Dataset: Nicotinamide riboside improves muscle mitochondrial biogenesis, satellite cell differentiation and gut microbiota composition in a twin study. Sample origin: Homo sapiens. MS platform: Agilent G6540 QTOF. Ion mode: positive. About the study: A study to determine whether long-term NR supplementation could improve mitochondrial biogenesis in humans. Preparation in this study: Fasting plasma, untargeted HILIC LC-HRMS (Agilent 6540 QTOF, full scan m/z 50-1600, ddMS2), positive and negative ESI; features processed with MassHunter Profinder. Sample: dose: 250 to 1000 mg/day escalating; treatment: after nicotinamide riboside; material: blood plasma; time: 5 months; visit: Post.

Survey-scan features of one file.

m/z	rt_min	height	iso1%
496.341	4.25	7.6e2	-
226.024	4.25	7.6e2	-
126.065	4.25	5.9e2	-
244.263	4.25	5.8e2	-
402.098	4.25	4.9e2	-
149.060	4.26	2.0e3	-
258.109	4.26	1.5e3	-
828.535	4.26	8.4e2	-
312.157	4.26	7.9e2	-
169.095	4.26	6.2e2	-
529.221	4.26	4.9e2	-
244.191	4.27	1.0e3	-
128.081	4.27	4.4e2	-
428.387	4.27	4.3e2	-
103.955	4.28	1.8e3	-
365.346	4.28	4.9e2	-
410.348	4.28	4.3e2	-
234.222	4.28	4.2e2	-
339.345	4.29	9.1e2	-
210.159	4.29	8.4e2	-
222.111	4.29	5.9e2	-
285.297	4.29	5.8e2	-
309.297	4.29	5.4e2	-
541.450	4.29	4.9e2	-
96.921	4.29	4.3e2	-
289.293	4.29	4.2e2	-
131.162	4.29	4.2e2	-
358.093	4.30	5.6e2	-
141.102	4.30	3.9e2	-
394.163	4.31	9.3e2	-
409.371	4.31	6.1e2	-
469.434	4.31	5.9e2	-
155.118	4.31	5.5e2	-
384.347	4.32	1.1e3	-
336.314	4.32	8.9e2	-
243.133	4.32	6.5e2	-
395.170	4.32	6.0e2	-
495.237	4.32	5.5e2	-
195.186	4.32	5.4e2	-
364.143	4.32	5.2e2	-
223.217	4.32	4.8e2	-
537.535	4.33	1.0e3	47
425.364	4.33	6.6e2	-
392.290	4.33	4.6e2	-
228.196	4.34	2.0e3	-
794.548	4.34	9.6e2	-
513.419	4.34	7.3e2	-
496.338	4.34	4.6e2	-
197.129	4.34	4.1e2	-
239.148	4.35	8.8e2	-
170.059	4.36	2.0e3	-
142.065	4.36	1.9e3	-
375.099	4.36	1.3e3	-
265.035	4.36	1.3e3	-
115.055	4.36	1.3e3	-
249.135	4.36	1.0e3	-
475.133	4.36	7.1e2	-
208.134	4.36	5.5e2	-
262.253	4.36	5.1e2	-
157.169	4.36	4.7e2	-
689.177	4.36	4.4e2	-
346.073	4.36	4.1e2	-
476.189	4.36	4.1e2	-
227.079	4.37	2.4e3	-
130.065	4.37	2.4e3	-
117.058	4.37	1.3e3	-
247.048	4.37	8.6e2	-
432.121	4.37	8.2e2	41
446.137	4.37	6.9e2	-
454.210	4.37	5.9e2	-
702.170	4.37	5.6e2	-
598.257	4.37	5.2e2	-
471.111	4.37	4.9e2	-
218.092	4.38	1.1e3	-
157.076	4.38	1.0e3	-
136.075	4.38	9.0e2	-
196.023	4.38	8.7e2	-
541.235	4.38	7.7e2	-
199.129	4.38	7.5e2	-
473.135	4.38	6.8e2	-
520.057	4.38	4.6e2	-
430.161	4.38	4.5e2	-
253.056	4.38	4.5e2	-
231.076	4.38	4.4e2	-
115.086	4.39	1.8e3	-
359.124	4.39	7.7e2	-
59.060	4.39	7.1e2	-
347.318	4.39	5.6e2	-
381.343	4.39	5.0e2	-
309.227	4.39	5.0e2	-
464.279	4.40	5.8e2	-
256.175	4.40	5.4e2	-
111.092	4.40	4.6e2	-
72.080	4.40	4.0e2	-
212.143	4.41	1.4e3	-
382.380	4.41	6.7e2	-
237.170	4.41	5.6e2	-
538.537	4.41	5.4e2	-
457.160	4.41	4.6e2	-
199.180	4.41	4.2e2	-
354.339	4.41	3.9e2	-
114.056	4.43	1.2e3	-
380.256	4.43	9.9e2	-
143.118	4.43	9.6e2	-
196.138	4.43	4.2e2	-
96.922	4.43	4.0e2	-
708.493	4.44	4.3e2	-
439.381	4.45	1.0e3	-
139.050	4.45	5.1e2	-
392.289	4.45	4.9e2	-
156.113	4.46	7.7e2	-
358.092	4.46	5.4e2	-
223.153	4.46	5.3e2	-
319.287	4.47	4.0e2	-
226.158	4.48	8.0e2	-
435.321	4.48	5.1e2	-
196.024	4.48	4.1e2	-
378.241	4.48	4.0e2	-
344.224	4.48	3.8e2	-
170.129	4.49	4.8e2	-
263.139	4.50	1.6e3	-
102.091	4.50	8.7e2	-
109.076	4.50	6.5e2	-
89.060	4.50	6.2e2	-
166.121	4.50	4.6e2	-
227.174	4.51	9.8e2	-
382.379	4.51	8.3e2	-
322.285	4.51	6.0e2	-
319.283	4.51	4.9e2	-
102.055	4.51	4.8e2	-
351.329	4.51	4.5e2	-
90.935	4.51	4.2e2	-
251.182	4.51	4.2e2	-
249.153	4.52	9.7e2	-
141.065	4.52	5.9e2	-
225.127	4.53	6.7e2	-
242.222	4.53	5.2e2	-
160.037	4.54	1.1e3	-
794.546	4.54	9.0e2	60
182.091	4.54	6.8e2	-
469.431	4.54	4.7e2	-
300.203	4.54	4.3e2	-
337.145	4.55	1.1e3	33
196.108	4.55	7.9e2	-
223.155	4.55	7.3e2	-
408.181	4.55	6.4e2	-
176.010	4.55	5.8e2	-
69.069	4.55	5.1e2	-
316.322	4.55	4.5e2	-
176.140	4.56	4.0e2	-
196.145	4.56	3.9e2	-
243.136	4.57	4.5e2	-
679.509	4.57	4.3e2	-
193.142	4.58	6.4e2	-
241.155	4.58	6.3e2	-
213.138	4.58	4.0e2	-
614.483	4.59	1.1e3	-
105.954	4.59	1.1e3	-
282.280	4.59	4.6e2	-
158.155	4.59	4.3e2	-
151.096	4.60	2.2e3	-
391.285	4.60	1.4e3	21
158.067	4.60	1.1e3	-
339.344	4.60	1.0e3	-
227.170	4.60	8.3e2	-
204.124	4.60	6.3e2	-
173.079	4.60	4.9e2	-
145.076	4.60	3.8e2	-
224.130	4.61	1.3e3	-
336.312	4.61	8.4e2	-
157.134	4.61	6.2e2	-
430.161	4.61	5.8e2	-
333.300	4.61	5.5e2	-
251.190	4.61	5.1e2	-
281.197	4.61	5.0e2	-
145.985	4.61	4.9e2	-
214.181	4.61	4.0e2	-
279.161	4.61	3.9e2	-
222.113	4.62	9.6e2	-
497.422	4.62	5.8e2	-
272.233	4.62	5.5e2	-
322.288	4.62	5.1e2	-
115.088	4.62	4.8e2	-
224.127	4.63	1.1e3	-
130.049	4.63	9.6e2	-
142.097	4.63	7.8e2	-
239.150	4.63	7.1e2	-
104.070	4.63	4.7e2	-
385.346	4.63	4.1e2	-
168.123	4.64	9.3e2	-
428.382	4.64	6.4e2	-
126.110	4.65	4.2e2	-
707.491	4.66	9.4e2	-
382.378	4.66	8.0e2	-
378.327	4.66	6.6e2	-
210.161	4.66	6.4e2	-
266.224	4.66	5.1e2	-
155.117	4.66	5.0e2	-
225.130	4.66	4.5e2	-
280.238	4.66	3.9e2	-
